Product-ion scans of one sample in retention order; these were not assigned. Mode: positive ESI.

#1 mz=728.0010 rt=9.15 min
- 727.9997   100
- 726.1921   10
- 725.8584   16
- 725.5178   14
- 725.1752   11
- 724.8408   12
- 705.5006   3
- 704.9976   2
- 704.4921   4
- 649.4321   2
- 417.2667   2
- 341.2029   3
- 261.1813   2
- 203.1341   5
- 200.1287   2
- 145.0899   2
- 117.0948   2
- 87.0470   20

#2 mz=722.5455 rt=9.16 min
- 707.4706   5
- 704.4990   13
- 649.4280   5
- 475.3024   6
- 447.3086   5
- 417.2574   6
- 341.2044   6
- 313.2086   5
- 261.1786   9
- 233.1813   6
- 203.1344   23
- 200.1292   8
- 175.1371   10
- 157.1280   5
- 145.0907   11
- 117.0936   14
- 115.0793   5
- 87.0469   100

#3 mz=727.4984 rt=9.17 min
- 727.4984   100
- 725.8582   12
- 725.5176   11
- 725.1759   6
- 724.8371   4
- 707.4844   1
- 704.9908   3
- 704.4906   4
- 475.3072   1
- 417.2617   3
- 341.2085   2
- 319.2221   2
- 229.1501   2
- 203.1349   5
- 200.1270   1
- 145.0896   1
- 88.0508   1
- 87.0469   22

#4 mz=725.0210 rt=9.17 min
- 705.4871   7
- 704.9930   10
- 704.5107   8
- 649.4343   8
- 475.2990   7
- 417.2642   9
- 359.2180   6
- 319.2227   6
- 261.1776   9
- 233.1819   9
- 229.1513   6
- 203.1346   32
- 200.1282   11
- 175.1393   7
- 145.0918   14
- 117.0930   10
- 88.0513   6
- 87.0465   100

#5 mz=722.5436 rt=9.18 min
- 707.4801   7
- 704.4911   9
- 649.4358   7
- 591.3910   7
- 475.3008   8
- 457.2958   8
- 417.2624   11
- 409.2807   7
- 341.2023   7
- 319.2282   8
- 261.1761   10
- 233.1828   7
- 203.1340   32
- 200.1298   8
- 175.1390   12
- 145.0899   11
- 117.0959   19
- 87.0466   100

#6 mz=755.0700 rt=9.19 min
- 751.5508   61
- 733.5229   46
- 727.5021   48
- 233.1837   54
- 216.9305   55
- 175.1368   100
- 117.0950   97
- 87.0464   94

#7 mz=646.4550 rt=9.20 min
- 646.4528   100
- 643.4506   3
- 623.9509   5
- 623.4510   7
- 429.2969   4
- 216.9256   3
- 157.1288   9

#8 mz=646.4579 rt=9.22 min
- 646.4576   100
- 644.4691   1
- 624.4472   2
- 623.9582   4
- 623.4534   8
- 487.3486   2
- 371.2597   2
- 353.2415   2
- 295.2007   1
- 247.1802   1
- 226.9619   2
- 216.9312   2
- 158.1333   3
- 157.1281   11
- 115.0801   2
- 99.0846   2
- 87.0490   2
- 81.0331   2

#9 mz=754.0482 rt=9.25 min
- 751.5367   13
- 751.4966   9
- 734.0175   11
- 733.5333   11
- 533.3519   8
- 417.2634   9
- 341.2060   9
- 261.1789   11
- 233.1872   11
- 226.9583   9
- 203.1348   28
- 200.1303   18
- 175.1426   13
- 145.0921   10
- 117.0953   23
- 88.0517   10
- 87.0474   100
- 81.0359   14

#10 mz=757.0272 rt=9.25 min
- 757.0291   100
- 754.0660   2
- 734.0303   3
- 733.5311   2
- 649.4419   3
- 573.3884   2
- 475.3032   2
- 417.2608   3
- 359.2203   2
- 341.2105   2
- 319.2255   2
- 261.1808   5
- 203.1354   8
- 200.1297   4
- 145.0903   3
- 117.0956   2
- 88.0515   2
- 87.0473   22

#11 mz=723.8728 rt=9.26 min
- 721.5055   22
- 679.4848   20
- 525.3727   30
- 505.3588   28
- 496.3517   23
- 467.3374   25
- 447.3099   24
- 438.3091   17
- 409.2852   22
- 389.2634   17
- 331.2277   15
- 226.9619   19
- 203.1330   32
- 175.1418   37
- 157.1270   16
- 117.0948   43
- 99.0833   24
- 87.0474   100

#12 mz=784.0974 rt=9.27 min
- 757.0224   16
- 756.5334   20
- 679.4760   16
- 563.4066   39
- 505.3484   23
- 447.3097   29
- 389.2700   44
- 331.2238   20
- 291.2277   22
- 233.1864   56
- 226.9596   36
- 186.1335   23
- 175.1392   98
- 158.9706   25
- 157.1319   17
- 117.0957   100
- 115.0824   17
- 87.0488   38

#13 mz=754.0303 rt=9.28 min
- 751.4924   5
- 734.5110   5
- 734.0153   7
- 733.5082   12
- 399.2442   6
- 341.1988   6
- 319.2184   7
- 261.1761   10
- 229.1456   6
- 203.1310   28
- 200.1256   10
- 175.1348   10
- 145.0884   14
- 117.0930   12
- 99.0833   6
- 88.0493   5
- 87.0456   100
- 81.0319   5

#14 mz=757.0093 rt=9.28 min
- 757.0119   100
- 734.5093   1
- 734.0073   3
- 733.5070   3
- 707.4661   1
- 475.2988   2
- 417.2558   3
- 341.1987   2
- 319.2216   2
- 261.1733   3
- 229.1465   2
- 203.1311   7
- 200.1255   4
- 145.0883   2
- 117.0925   2
- 88.0497   1
- 87.0455   21
- 81.0323   2

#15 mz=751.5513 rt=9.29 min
- 733.5056   7
- 725.8411   6
- 533.3360   6
- 475.2954   7
- 417.2538   9
- 359.2080   8
- 341.1961   6
- 319.2229   7
- 261.1735   13
- 203.1327   33
- 200.1264   9
- 175.1352   6
- 157.1255   6
- 145.0889   10
- 117.0913   10
- 115.0770   7
- 88.0490   6
- 87.0455   100

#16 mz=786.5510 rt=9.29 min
- 786.5558   100
- 784.2195   3
- 783.8899   4
- 783.5418   3
- 757.5102   4
- 757.0018   7
- 756.5066   10
- 679.4761   3
- 621.4298   4
- 563.3842   3
- 505.3409   4
- 447.2981   4
- 313.2044   3
- 186.1271   5
- 175.1371   7
- 157.1053   3
- 117.0928   10
- 99.0805   3

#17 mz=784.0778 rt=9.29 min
- 737.5109   40
- 725.5131   32
- 679.4684   31
- 564.3825   28
- 563.3884   57
- 505.3485   44
- 447.3019   35
- 389.2574   34
- 331.2060   27
- 233.1797   88
- 216.9258   29
- 186.1285   66
- 175.1352   100
- 157.1228   48
- 157.1073   29
- 117.0921   89
- 115.0779   38
- 87.0462   47

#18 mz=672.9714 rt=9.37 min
- 671.4396   9
- 670.9524   17
- 670.7729   10
- 670.4361   27
- 669.9323   54
- 669.4349   50
- 652.9567   13
- 652.4403   22
- 469.3260   7
- 352.8393   10
- 273.2070   8
- 226.9499   9
- 215.1647   10
- 157.1217   100
- 117.0902   10
- 115.0748   21
- 99.0802   21

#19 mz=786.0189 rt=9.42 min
- 786.0170   100
- 784.1990   2
- 783.5388   4
- 783.1838   2
- 763.5057   2
- 763.0187   2
- 762.5148   2
- 649.4083   1
- 533.3323   1
- 417.2473   2
- 261.1714   3
- 229.1420   2
- 203.1270   7
- 200.1204   4
- 145.0835   3
- 88.0458   2
- 87.0443   20
- 81.0319   1

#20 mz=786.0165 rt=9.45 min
- 786.0171   100
- 783.5371   3
- 783.1962   2
- 783.0409   3
- 765.4940   2
- 763.0155   2
- 762.5128   3
- 707.4583   2
- 417.2419   2
- 359.2055   2
- 261.1664   3
- 226.9526   2
- 203.1270   6
- 200.1226   5
- 145.0853   2
- 117.0904   2
- 87.0444   21
- 81.0325   2

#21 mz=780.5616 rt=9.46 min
- 778.5059   5
- 765.4934   9
- 725.4916   8
- 533.3264   9
- 417.2460   7
- 319.2099   7
- 261.1680   15
- 258.1625   6
- 233.1709   8
- 229.1416   10
- 203.1269   21
- 200.1210   16
- 175.1332   11
- 157.1238   7
- 145.0842   11
- 117.0926   13
- 88.0483   5
- 87.0442   100

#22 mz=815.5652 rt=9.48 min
- 815.5640   100
- 786.5251   4
- 786.0047   5
- 785.5249   6
- 679.4591   3
- 621.4235   4
- 564.3781   3
- 563.3779   5
- 505.3357   5
- 447.2914   4
- 389.2518   6
- 244.1647   4
- 233.1744   6
- 218.9217   4
- 175.1321   7
- 157.1193   4
- 157.1042   4
- 117.0906   8

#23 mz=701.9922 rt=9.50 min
- 699.9754   24
- 699.4648   35
- 698.9503   69
- 698.4549   49
- 681.9670   16
- 681.4677   21
- 669.4443   15
- 520.5103   15
- 264.2688   45
- 226.9505   59
- 215.1629   15
- 158.9638   20
- 158.1248   14
- 157.1219   100
- 115.0747   14
- 99.0793   24
- 90.9762   14
- 87.0431   14

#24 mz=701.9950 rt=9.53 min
- 700.4800   34
- 699.9740   33
- 699.4661   58
- 698.9555   82
- 698.4501   67
- 681.4602   21
- 265.2699   16
- 264.2702   63
- 226.9522   80
- 215.1646   33
- 206.1417   16
- 175.1326   20
- 158.9638   31
- 157.1218   100
- 115.0741   29
- 99.0793   18
- 90.9771   16
- 87.0454   29

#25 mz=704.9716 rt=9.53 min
- 704.9697   100
- 681.9633   3
- 265.2701   3
- 226.9504   16
- 216.9254   3
- 215.1634   4
- 184.8857   3
- 177.1171   4
- 158.9661   4
- 157.1220   15
- 115.0751   6
- 99.0798   3

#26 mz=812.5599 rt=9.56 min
- 792.0423   6
- 791.5262   6
- 707.4590   6
- 591.3694   8
- 475.2867   6
- 417.2454   11
- 341.1902   8
- 319.2112   6
- 261.1687   17
- 233.1756   16
- 229.1458   8
- 204.1326   7
- 203.1284   46
- 200.1229   18
- 175.1314   8
- 145.0856   13
- 117.0918   13
- 87.0441   100

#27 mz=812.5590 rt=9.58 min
- 812.5626   8
- 791.5349   7
- 765.4995   6
- 475.2903   6
- 359.2020   6
- 319.2121   6
- 261.1690   14
- 233.1748   12
- 229.1414   9
- 203.1267   34
- 200.1212   16
- 175.1328   8
- 157.1213   7
- 145.0842   14
- 117.0901   10
- 88.0474   6
- 87.0442   100
- 81.0309   8

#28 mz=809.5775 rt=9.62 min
- 808.0202   9
- 806.5309   8
- 805.5400   8
- 791.5427   9
- 649.4175   8
- 417.2449   12
- 399.2379   8
- 341.1923   14
- 319.2167   11
- 261.1743   18
- 203.1271   47
- 200.1210   19
- 175.1332   10
- 157.1266   7
- 145.0870   15
- 118.0962   7
- 117.0931   14
- 87.0438   100

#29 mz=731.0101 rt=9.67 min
- 731.0140   20
- 729.5014   34
- 729.2461   14
- 729.0008   46
- 728.4976   76
- 727.9768   79
- 727.4754   100
- 710.9946   24
- 429.3316   15
- 429.2864   17
- 226.9495   42
- 177.1179   21
- 175.1354   27
- 157.1207   57
- 117.0919   19
- 115.0759   24
- 99.0781   14
- 87.0455   41

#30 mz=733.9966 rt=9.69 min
- 733.9938   100
- 731.5076   6
- 710.9929   3
- 710.4929   8
- 429.2846   5
- 371.2451   3
- 226.9509   15
- 216.9279   4
- 215.1632   3
- 206.1424   4
- 177.1182   5
- 158.9633   4
- 158.1270   4
- 157.1219   16
- 101.0948   3
- 99.0796   6
- 87.0438   5
- 81.0318   3

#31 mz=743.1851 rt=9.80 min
- 741.4810   18
- 729.1539   17
- 707.4528   17
- 578.5121   16
- 525.3521   19
- 496.3315   15
- 471.3371   30
- 447.2891   16
- 409.7667   23
- 226.9508   23
- 216.9207   25
- 203.1270   34
- 200.1232   18
- 175.1335   31
- 117.0901   33
- 99.0810   18
- 87.0431   100
- 81.0278   15

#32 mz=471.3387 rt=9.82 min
- 471.3351   100
- 469.3887   14
- 469.3274   5
- 468.5434   7
- 383.2884   7
- 134.0278   5
- 133.0226   61

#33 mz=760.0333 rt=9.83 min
- 758.5095   24
- 758.0217   42
- 757.5201   59
- 756.9997   100
- 756.4944   64
- 739.9989   10
- 739.5209   23
- 727.4901   15
- 699.4907   34
- 497.3629   19
- 235.1588   11
- 226.9502   37
- 216.9215   32
- 158.9623   13
- 157.1226   67
- 115.0734   11
- 99.0828   15

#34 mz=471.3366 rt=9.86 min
- 471.3332   100
- 469.3887   12
- 468.5361   8
- 184.8896   5
- 133.0232   12
- 119.0073   11
- 104.9926   6

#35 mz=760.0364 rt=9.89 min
- 758.5195   45
- 758.0165   63
- 757.5123   97
- 756.9933   100
- 756.4962   68
- 727.4811   13
- 429.2857   16
- 331.2443   11
- 226.9497   38
- 216.9193   22
- 206.1454   10
- 158.9642   12
- 157.1221   71
- 139.0719   10
- 115.0748   16
- 99.0796   34

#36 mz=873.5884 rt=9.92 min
- 873.5861   100
- 871.5975   4
- 871.1091   7
- 870.5956   7
- 870.0952   7
- 591.3710   3
- 417.2480   4
- 319.2100   6
- 261.1676   7
- 229.1409   4
- 226.9507   8
- 203.1283   17
- 200.1212   8
- 186.1252   3
- 145.0849   5
- 117.0911   7
- 87.0432   32
- 81.0303   5

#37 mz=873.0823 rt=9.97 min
- 873.0805   100
- 871.1111   4
- 870.5972   8
- 870.0882   5
- 578.5081   2
- 475.2879   3
- 417.2460   3
- 362.9264   2
- 261.1685   4
- 229.1398   4
- 226.9520   5
- 204.1310   2
- 203.1262   8
- 200.1197   5
- 158.9630   2
- 145.0868   2
- 117.0892   3
- 87.0439   25

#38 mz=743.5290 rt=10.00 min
- 737.5031   57
- 679.4616   54
- 578.5088   63
- 563.3821   56
- 505.3319   61
- 467.3120   57
- 447.2957   89
- 438.7935   55
- 438.2882   60
- 389.2493   43
- 313.1978   62
- 226.9515   53
- 216.9241   57
- 186.1222   80
- 175.1342   100
- 157.1028   41
- 117.0914   74
- 87.0440   90

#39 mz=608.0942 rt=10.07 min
- 606.4132   70
- 605.3860   78
- 564.3795   51
- 563.3760   100
- 505.3352   99
- 467.3165   63
- 447.2876   92
- 445.2755   60
- 438.2896   85
- 409.2723   74
- 389.2430   78
- 313.1994   55
- 282.2754   65
- 216.9236   74
- 204.0986   85
- 186.1245   88
- 90.9771   62
- 87.0440   86

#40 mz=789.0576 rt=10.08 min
- 787.5486   48
- 787.0408   94
- 786.5355   100
- 786.0203   64
- 785.5159   73
- 744.8441   11
- 485.3665   10
- 233.1753   14
- 226.9527   31
- 216.9251   19
- 215.1618   17
- 206.1404   14
- 177.1171   13
- 175.1335   11
- 157.1226   67
- 117.0892   12
- 115.0741   10
- 87.0418   11

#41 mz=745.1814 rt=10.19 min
- 745.1783   100
- 737.4974   10
- 679.4550   9
- 621.4158   9
- 583.3927   9
- 563.3781   9
- 525.3544   9
- 505.3293   9
- 496.3306   13
- 467.3101   23
- 438.2863   14
- 409.2646   10
- 389.2461   9
- 380.2455   11
- 331.2132   8
- 215.1453   11
- 175.1333   12
- 117.0897   11

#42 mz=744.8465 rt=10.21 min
- 744.8455   100
- 737.4973   15
- 679.4619   14
- 621.4206   17
- 579.4407   13
- 563.3761   12
- 554.3708   13
- 525.8542   11
- 525.3482   12
- 505.3347   16
- 496.3298   16
- 467.3055   19
- 447.2890   16
- 438.2907   21
- 409.2680   21
- 186.1246   11
- 175.1317   11
- 117.0908   15

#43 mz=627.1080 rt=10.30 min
- 625.4047   51
- 625.3113   43
- 624.0331   36
- 563.3793   41
- 505.3265   46
- 496.3298   42
- 447.2927   51
- 438.2803   36
- 389.2531   69
- 313.1985   49
- 233.1770   38
- 226.9531   100
- 216.9234   96
- 175.1332   45
- 158.9634   71
- 157.1043   43
- 117.0902   100
- 90.9758   50

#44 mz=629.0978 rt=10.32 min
- 629.0989   100
- 626.4445   3
- 621.4185   5
- 563.3800   7
- 505.3364   8
- 496.3345   5
- 467.8058   3
- 467.3100   4
- 447.2955   10
- 438.2952   6
- 389.2531   4
- 371.2412   4
- 313.1936   4
- 226.9539   4
- 158.9643   7
- 117.0912   7
- 90.9778   4
- 87.0432   5

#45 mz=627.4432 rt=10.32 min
- 625.5659   40
- 625.4006   50
- 621.4211   71
- 563.3766   52
- 505.3293   50
- 496.3370   32
- 467.3086   45
- 447.2943   71
- 438.7863   37
- 389.2489   71
- 351.2251   38
- 226.9511   96
- 216.9206   42
- 175.1348   54
- 158.9619   100
- 117.0923   68
- 90.9777   39
- 87.0440   51

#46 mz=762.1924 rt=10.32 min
- 759.0209   12
- 758.5192   19
- 727.4895   24
- 417.2490   12
- 261.1687   19
- 258.1617   20
- 233.1733   15
- 229.1438   14
- 226.9527   66
- 218.9189   20
- 216.9225   25
- 203.1276   28
- 200.1211   38
- 175.1321   22
- 158.9648   22
- 117.0907   20
- 99.0810   12
- 87.0450   100

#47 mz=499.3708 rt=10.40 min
- 499.3694   95
- 497.3300   5
- 496.5664   4
- 496.3401   4
- 457.2698   4
- 411.3202   5
- 226.9495   24
- 184.8862   5
- 158.9627   32
- 151.0347   8
- 133.0228   100
- 101.0716   7
- 90.9765   19

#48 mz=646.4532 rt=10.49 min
- 633.4703   58
- 632.4772   92
- 621.4154   76
- 615.4677   97
- 614.4606   73
- 505.3415   62
- 448.2955   59
- 447.2798   60
- 409.2685   60
- 226.9541   60
- 216.9261   100
- 215.1465   53
- 158.9605   98
- 124.0871   53
- 117.0898   86

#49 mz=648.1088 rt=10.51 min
- 648.1104   100
- 646.4316   19
- 645.4940   5
- 630.4965   5
- 621.4248   6
- 615.4624   14
- 614.4673   5
- 563.3751   5
- 505.3276   7
- 438.2994   4
- 429.2845   5
- 389.2512   9
- 226.9522   5
- 216.9221   10
- 175.1328   6
- 158.9662   6
- 87.0432   9
- 80.9460   4

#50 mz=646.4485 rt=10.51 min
- 621.4201   65
- 615.4665   72
- 614.4525   47
- 563.3773   68
- 506.3454   38
- 505.3322   51
- 467.8079   38
- 447.2968   100
- 389.2516   43
- 380.2458   41
- 226.9498   41
- 216.9243   62
- 186.1218   37
- 158.9651   75
- 117.0902   85
- 115.0748   37
- 90.9777   41
- 87.0441   77

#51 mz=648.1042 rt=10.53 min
- 648.1078   100
- 646.4196   9
- 621.4127   4
- 615.4651   4
- 505.3281   5
- 467.3091   4
- 447.2923   4
- 438.2856   7
- 409.2703   6
- 389.2523   6
- 351.2249   5
- 349.1662   5
- 226.9485   7
- 216.9201   6
- 175.1321   5
- 157.0992   4
- 117.0910   4
- 87.0430   6

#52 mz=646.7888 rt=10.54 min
- 632.4627   43
- 621.4130   54
- 615.4635   64
- 563.3847   41
- 505.3329   52
- 496.8335   40
- 496.3324   37
- 467.3031   42
- 447.2927   100
- 409.2622   35
- 389.2528   59
- 380.2488   49
- 331.2038   36
- 313.1921   37
- 186.1260   37
- 175.1317   67
- 158.9646   47
- 87.0435   37

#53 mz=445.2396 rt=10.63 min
- 445.2406   100
- 443.3308   25
- 399.2380   17
- 341.1874   5
- 175.0370   9
- 158.9654   5
- 90.9772   6

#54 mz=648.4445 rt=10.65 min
- 648.4456   100
- 646.9398   3
- 646.4283   7
- 621.4161   5
- 563.3759   5
- 505.3398   3
- 496.3361   3
- 467.3156   4
- 447.2919   6
- 438.2899   5
- 409.2668   5
- 389.2507   6
- 380.2467   5
- 351.2274   5
- 233.1744   3
- 226.9528   3
- 216.9228   3
- 117.0905   7

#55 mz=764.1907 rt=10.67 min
- 764.1916   100
- 762.5151   15
- 679.4569   6
- 621.4233   10
- 525.3550   8
- 505.3343   7
- 496.3290   9
- 467.3102   7
- 409.2665   6
- 380.2475   7
- 226.9517   32
- 216.9208   8
- 175.1330   7
- 158.9656   8
- 157.1049   6
- 117.0907   12
- 90.9776   7
- 87.0449   7

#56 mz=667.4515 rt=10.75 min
- 667.4459   100
- 651.4371   5
- 648.7824   4
- 648.1231   5
- 591.3686   4
- 496.3310   4
- 467.3069   4
- 313.1927   6
- 258.1616   5
- 226.9506   43
- 204.1321   4
- 203.1297   8
- 175.1278   4
- 158.9630   18
- 117.0918   8
- 90.9782   9
- 87.0434   31
- 81.0305   5

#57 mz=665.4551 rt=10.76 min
- 663.4453   30
- 662.4304   28
- 661.4533   19
- 651.7695   17
- 651.4362   26
- 481.3081   14
- 475.2857   19
- 438.2899   14
- 417.2437   16
- 409.2655   20
- 226.9500   100
- 215.1448   17
- 203.1270   21
- 200.1245   18
- 158.9637   64
- 90.9754   23
- 87.0446   30
- 81.0320   17

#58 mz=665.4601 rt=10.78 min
- 663.4698   38
- 651.7729   21
- 646.9413   13
- 621.4113   29
- 563.3789   16
- 475.2837   17
- 467.3167   19
- 447.2939   30
- 409.7608   16
- 362.9247   12
- 313.2013   14
- 226.9522   100
- 203.1263   20
- 175.1344   24
- 158.9645   49
- 117.0867   14
- 90.9776   30
- 87.0437   44

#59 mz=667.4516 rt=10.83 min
- 667.4537   100
- 651.7764   3
- 621.4153   4
- 563.3751   6
- 505.3416   4
- 467.3089   4
- 447.2921   4
- 438.7880   3
- 438.2888   6
- 409.2702   4
- 389.2491   6
- 380.2495   4
- 313.1951   3
- 226.9514   24
- 158.9653   15
- 117.0918   7
- 90.9777   6
- 87.0447   14

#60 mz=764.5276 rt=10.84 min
- 764.5316   100
- 763.0143   8
- 762.5086   10
- 679.4598   7
- 554.3741   6
- 525.3471   5
- 505.3374   6
- 496.3259   6
- 467.8142   9
- 447.2915   10
- 438.2893   13
- 409.2636   9
- 380.2488   6
- 233.1729   5
- 226.9525   18
- 186.1247   5
- 158.9664   7
- 117.0900   6

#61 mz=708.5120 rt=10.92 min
- 708.5078   3
- 706.4652   3
- 705.7967   4
- 705.4674   6
- 704.9678   3
- 665.4595   9
- 664.4583   54
- 663.4543   91
- 609.4025   7
- 608.3954   48
- 607.3925   100
- 553.3422   5
- 552.3333   32
- 551.3282   95
- 497.2708   4
- 496.2672   21
- 495.2661   77
- 439.2030   14

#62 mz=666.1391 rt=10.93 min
- 663.4611   21
- 621.4211   18
- 608.3942   29
- 607.3915   48
- 563.3745   25
- 552.3318   40
- 551.3284   84
- 505.3363   20
- 496.2699   42
- 495.2670   100
- 467.3105   26
- 447.2909   23
- 439.2046   37
- 438.2858   20
- 389.2541   20
- 226.9499   43
- 175.1325   17
- 158.9652   22

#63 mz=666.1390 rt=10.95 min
- 663.4510   45
- 621.4245   38
- 608.3947   37
- 563.3765   64
- 551.3269   54
- 505.3397   43
- 496.2675   34
- 495.2657   100
- 467.3144   53
- 447.2910   61
- 439.2036   41
- 409.2633   40
- 389.2520   62
- 313.1982   47
- 226.9505   96
- 158.9643   42
- 157.1216   32
- 117.0899   36

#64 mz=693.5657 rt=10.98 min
- 693.5645   100
- 691.4673   22
- 690.4641   10
- 668.4640   10
- 668.1284   13
- 667.7971   32
- 667.4555   16
- 559.5187   8
- 353.2610   3
- 226.9519   11
- 216.9209   6
- 158.9646   3
- 87.0434   3

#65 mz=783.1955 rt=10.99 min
- 783.1924   100
- 779.5108   10
- 771.5156   6
- 767.5253   5
- 764.8747   6
- 764.1953   9
- 481.3040   5
- 417.2454   6
- 341.1925   6
- 319.2122   5
- 287.1855   5
- 261.1684   8
- 258.1604   7
- 229.1418   6
- 226.9509   12
- 203.1267   13
- 200.1226   17
- 87.0441   21

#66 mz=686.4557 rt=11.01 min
- 686.4546   100
- 684.4686   3
- 683.4447   5
- 671.4457   4
- 671.1202   4
- 668.4601   6
- 668.1220   6
- 667.7958   8
- 667.4598   8
- 481.3052   4
- 417.2518   3
- 226.9513   5
- 216.9206   3
- 203.1266   4
- 200.1222   5
- 158.9663   8
- 87.0433   14
- 81.0303   4

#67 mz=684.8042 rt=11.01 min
- 670.7839   23
- 481.3088   19
- 475.2864   30
- 233.1801   18
- 226.9510   40
- 216.9242   18
- 203.1283   29
- 200.1181   26
- 175.0346   15
- 87.0446   100

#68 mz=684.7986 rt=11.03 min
- 681.4371   25
- 671.1183   34
- 670.7763   52
- 649.4084   23
- 626.4102   20
- 608.3857   27
- 533.3325   20
- 475.2828   24
- 414.2533   21
- 313.1993   21
- 261.1692   25
- 226.9500   73
- 216.9222   37
- 203.1261   35
- 175.1319   33
- 175.0368   32
- 117.0926   32
- 87.0428   100

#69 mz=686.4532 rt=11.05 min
- 686.4542   100
- 671.4713   4
- 668.4571   4
- 667.7805   6
- 667.4518   5
- 655.4205   4
- 475.2827   4
- 261.1677   5
- 226.9505   5
- 216.9220   6
- 203.1274   6
- 200.1207   4
- 158.9639   4
- 145.0855   4
- 115.0735   4
- 90.9767   4
- 87.0445   36
- 81.0315   4

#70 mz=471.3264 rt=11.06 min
- 471.3280   100
- 471.2606   5

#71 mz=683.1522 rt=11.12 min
- 679.4564   48
- 671.4635   35
- 671.1220   54
- 670.7837   29
- 621.4335   35
- 533.3319   33
- 505.3410   34
- 467.3076   39
- 452.2869   32
- 438.2866   40
- 389.2529   36
- 380.2505   31
- 371.2358   34
- 226.9524   49
- 203.1284   78
- 157.1239   32
- 117.0912   67
- 87.0442   100

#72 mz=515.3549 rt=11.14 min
- 515.3514   100
- 470.3173   5
- 243.9394   6
- 226.9534   15
- 175.9559   5
- 175.0346   6
- 158.9634   6
- 90.9759   14

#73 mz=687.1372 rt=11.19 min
- 687.1376   100
- 685.4388   6
- 679.4634   5
- 621.4175   4
- 505.3328   4
- 496.3320   3
- 467.3067   5
- 447.2940   7
- 438.7897   4
- 438.2873   6
- 409.2692   3
- 389.2515   3
- 380.2514   4
- 313.2010   3
- 233.1725   4
- 175.1327   4
- 117.0910   4
- 87.0445   3

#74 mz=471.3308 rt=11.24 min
- 471.3289   100
- 469.3984   5

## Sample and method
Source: Mus musculus
Acquired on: maXis
Preparation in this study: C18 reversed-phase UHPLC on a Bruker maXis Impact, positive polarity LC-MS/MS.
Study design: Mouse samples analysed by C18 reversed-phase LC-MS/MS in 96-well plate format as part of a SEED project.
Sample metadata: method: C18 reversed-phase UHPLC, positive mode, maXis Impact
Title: SEED - select analysis files
